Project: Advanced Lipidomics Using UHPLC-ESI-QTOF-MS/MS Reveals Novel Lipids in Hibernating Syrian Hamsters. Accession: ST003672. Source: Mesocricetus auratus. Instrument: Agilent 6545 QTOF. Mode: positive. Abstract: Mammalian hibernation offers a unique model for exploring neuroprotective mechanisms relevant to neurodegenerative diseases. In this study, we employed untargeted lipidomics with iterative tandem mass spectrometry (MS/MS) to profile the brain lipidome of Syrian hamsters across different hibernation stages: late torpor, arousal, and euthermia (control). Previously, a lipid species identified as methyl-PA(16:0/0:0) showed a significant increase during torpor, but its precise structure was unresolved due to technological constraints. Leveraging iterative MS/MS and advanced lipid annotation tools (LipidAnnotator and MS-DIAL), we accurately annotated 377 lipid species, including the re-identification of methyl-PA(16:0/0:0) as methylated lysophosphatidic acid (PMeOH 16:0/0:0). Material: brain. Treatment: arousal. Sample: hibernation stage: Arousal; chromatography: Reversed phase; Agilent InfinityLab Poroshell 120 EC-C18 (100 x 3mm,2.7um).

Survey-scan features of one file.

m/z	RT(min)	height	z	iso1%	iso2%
117.147	14.67	7.3e2	-	-	-
485.440	14.67	7.2e2	-	-	-
575.469	14.68	8.5e2	-	-	-
779.760	14.70	9.8e2	-	-	-
498.401	14.70	7.5e2	-	-	-
934.926	14.72	8.2e2	1	71	-
465.332	14.72	7.3e2	-	-	-
188.965	14.73	9.9e2	-	-	-
924.014	14.73	9.5e2	-	-	-
978.950	14.73	7.6e2	-	-	-
152.144	14.75	2.1e3	-	-	-
465.388	14.77	7.8e2	-	-	-
934.891	14.80	1.2e3	-	-	-
164.923	14.80	7.5e2	-	-	-
400.345	14.82	1.1e3	-	-	-
864.799	14.83	9.1e2	-	-	-
153.139	14.85	5.5e3	-	-	-
905.828	14.85	2.5e3	1	62	-
1009.876	14.85	7.3e2	1	74	-
859.715	14.87	1.5e3	-	-	-
660.990	14.87	1.1e3	-	-	-
185.170	14.87	7.6e2	-	-	-
136.112	14.87	7.6e2	-	-	-
838.784	14.88	3.2e3	1	61	-
931.843	14.88	1.4e3	1	74	-
371.163	14.90	1.8e3	-	-	-
843.740	14.90	1.6e3	1	57	-
327.202	14.90	1.6e3	-	-	-
427.388	14.90	8.1e2	-	-	-
860.718	14.92	8.5e2	1	48	-
270.000	14.93	8.1e2	-	-	-
629.000	14.95	1.0e3	-	-	-
823.781	14.95	1.0e3	-	-	-
1023.892	14.95	9.6e2	-	-	-
440.358	14.95	7.3e2	-	-	-
305.303	14.97	3.3e3	1	14	-
226.990	14.97	1.4e3	-	-	-
405.368	14.98	1.3e3	-	-	-
509.020	14.98	1.0e3	-	-	-
784.980	14.98	1.0e3	-	-	-
297.986	14.98	8.2e2	-	-	-
599.461	14.98	7.9e2	-	-	-
157.140	15.00	1.3e3	-	-	-
399.356	15.00	1.0e3	-	-	-
760.583	15.02	3.0e3	-	-	-
948.941	15.02	1.2e3	1	59	-
732.547	15.02	9.6e2	-	-	-
493.420	15.02	7.9e2	-	-	-
788.614	15.02	7.6e2	-	-	-
556.442	15.03	3.4e3	-	-	-
409.372	15.03	8.3e2	-	-	-
157.975	15.03	7.6e2	-	-	-
992.964	15.05	7.9e2	1	74	-
621.520	15.07	7.1e2	-	-	-
428.376	15.08	1.0e3	-	-	-
365.106	15.08	7.9e2	-	-	-
550.988	15.10	7.6e2	-	-	-
120.984	15.10	7.2e2	-	-	-
108.081	15.12	7.4e2	-	-	-
386.381	15.13	8.0e2	-	-	-
241.040	15.15	3.0e3	-	-	-
1024.895	15.15	8.7e2	-	-	-
945.859	15.17	5.9e3	1	66	26
906.846	15.17	8.0e2	-	-	-
904.833	15.18	1.5e3	-	-	-
899.746	15.18	1.1e3	1	56	-
909.787	15.18	8.6e2	-	-	-
919.843	15.20	6.2e3	1	60	26
110.084	15.20	1.4e3	-	-	-
925.764	15.20	9.5e2	1	59	-
878.816	15.22	2.0e3	-	-	-
883.770	15.22	1.0e3	1	59	-
594.982	15.22	7.2e2	-	-	-
105.029	15.23	4.6e3	-	-	-
857.756	15.23	3.1e3	1	66	18
873.730	15.23	2.7e3	1	70	32
372.322	15.27	1.1e3	-	-	-
480.989	15.30	1.3e3	-	-	-
212.201	15.30	9.0e2	-	-	-
558.438	15.30	7.2e2	-	-	-
336.311	15.32	8.3e2	-	-	-
562.992	15.37	1.9e3	-	-	-
230.248	15.37	1.2e3	-	-	-
185.169	15.37	9.3e2	-	-	-
962.954	15.38	9.7e2	-	-	-
1037.906	15.38	8.4e2	-	-	-
481.024	15.40	7.1e2	-	-	-
167.154	15.42	2.0e3	-	-	-
360.362	15.42	1.7e3	-	-	-
295.011	15.43	2.4e3	-	-	-
962.921	15.43	7.1e2	-	-	-
140.126	15.47	1.7e3	-	-	-
689.563	15.48	8.4e2	-	-	-
198.993	15.52	1.5e3	-	-	-
933.860	15.52	8.1e2	1	76	-
159.000	15.55	1.5e3	-	-	-
128.125	15.55	1.4e3	-	-	-
226.989	15.57	1.2e3	-	-	-
907.843	15.58	2.7e3	1	67	29
332.331	15.60	4.8e3	-	-	-
